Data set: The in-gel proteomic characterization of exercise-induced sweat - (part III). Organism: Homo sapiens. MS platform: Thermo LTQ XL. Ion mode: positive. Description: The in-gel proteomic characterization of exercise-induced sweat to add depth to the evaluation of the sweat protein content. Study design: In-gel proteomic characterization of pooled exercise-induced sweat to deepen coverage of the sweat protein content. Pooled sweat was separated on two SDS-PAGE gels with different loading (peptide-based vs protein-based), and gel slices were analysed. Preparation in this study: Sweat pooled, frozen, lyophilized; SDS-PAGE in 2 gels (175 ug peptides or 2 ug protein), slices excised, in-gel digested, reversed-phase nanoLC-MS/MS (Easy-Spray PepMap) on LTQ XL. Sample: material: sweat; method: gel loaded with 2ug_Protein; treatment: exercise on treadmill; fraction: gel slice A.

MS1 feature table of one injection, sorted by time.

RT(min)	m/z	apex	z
60.18	397.274	4.2e3	-
60.18	1073.308	3.9e3	-
60.18	487.153	3.6e3	-
60.18	695.433	3.4e3	1
60.18	643.586	3.1e3	-
60.18	407.300	3.0e3	-
60.18	674.505	3.0e3	-
60.18	752.516	2.6e3	-
60.18	437.193	2.6e3	-
60.18	441.297	2.3e3	-
60.18	753.475	2.2e3	-
60.18	447.293	1.9e3	-
60.18	533.329	1.3e3	-
60.32	788.609	3.2e4	-
60.32	513.132	1.1e3	-
60.32	395.258	1.1e3	-
60.46	1196.882	8.9e3	-
60.46	582.581	3.3e3	-
60.59	1079.749	6.1e3	-
60.59	1216.776	4.7e3	-
60.85	657.235	3.6e3	-
60.85	1217.278	3.4e3	-
60.99	1230.590	4.5e4	-
60.99	1234.843	3.2e4	-
60.99	1231.090	3.1e4	-
60.99	984.271	3.0e4	-
60.99	932.449	2.7e4	-
60.99	932.199	2.2e4	2
60.99	1205.329	1.8e4	-
60.99	961.661	1.5e4	-
60.99	1201.826	1.5e4	-
60.99	1202.075	1.1e4	-
60.99	1202.324	1.0e4	-
60.99	822.896	8.3e3	-
60.99	993.872	6.0e3	-
60.99	825.400	3.8e3	-
60.99	835.692	2.9e3	-
61.13	1110.582	4.7e3	-
61.13	898.411	3.4e3	-
61.27	1113.380	3.8e4	-
61.27	1116.180	3.2e4	-
61.27	1112.581	2.9e4	1
61.27	927.318	2.5e4	3
61.27	1116.379	2.1e4	-
61.27	1115.980	2.0e4	-
61.27	930.318	1.9e4	-
61.27	1116.581	1.6e4	-
61.27	930.151	1.6e4	3
61.27	1390.975	1.4e4	2
61.27	1116.781	1.3e4	-
61.27	930.650	1.2e4	-
61.27	1390.726	1.1e4	2
61.27	1115.782	9.1e3	-
61.27	927.153	7.9e3	-
61.27	1394.975	6.2e3	-
61.27	1110.178	3.5e3	-
61.27	878.436	3.2e3	-
61.27	924.814	2.5e3	-
61.79	393.297	5.2e3	1
61.79	413.266	2.6e3	-
61.87	367.992	2.3e3	-
62.08	1037.310	2.6e3	-
62.08	382.045	1.2e3	-
62.12	1166.603	1.8e3	-
62.12	1168.852	1.3e3	-
62.44	352.340	5.3e3	-
62.56	371.944	6.5e2	-
62.56	399.006	5.6e2	-
62.56	379.394	5.2e2	-
62.63	965.255	1.2e3	-
62.63	477.000	5.9e2	-
62.67	565.071	6.4e2	-
62.81	394.301	7.2e2	-
62.97	350.788	9.1e2	-
62.97	375.852	5.8e2	-
63.01	448.099	6.6e2	-
63.01	400.350	6.6e2	-
63.01	541.122	6.3e2	-
63.11	549.021	4.3e2	-
63.29	350.811	8.1e2	-
63.29	357.824	5.6e2	-
63.33	351.895	5.1e2	-
63.40	350.894	6.7e2	-
63.40	536.165	6.2e2	-
63.49	363.022	5.3e2	-
63.56	357.842	6.8e2	-
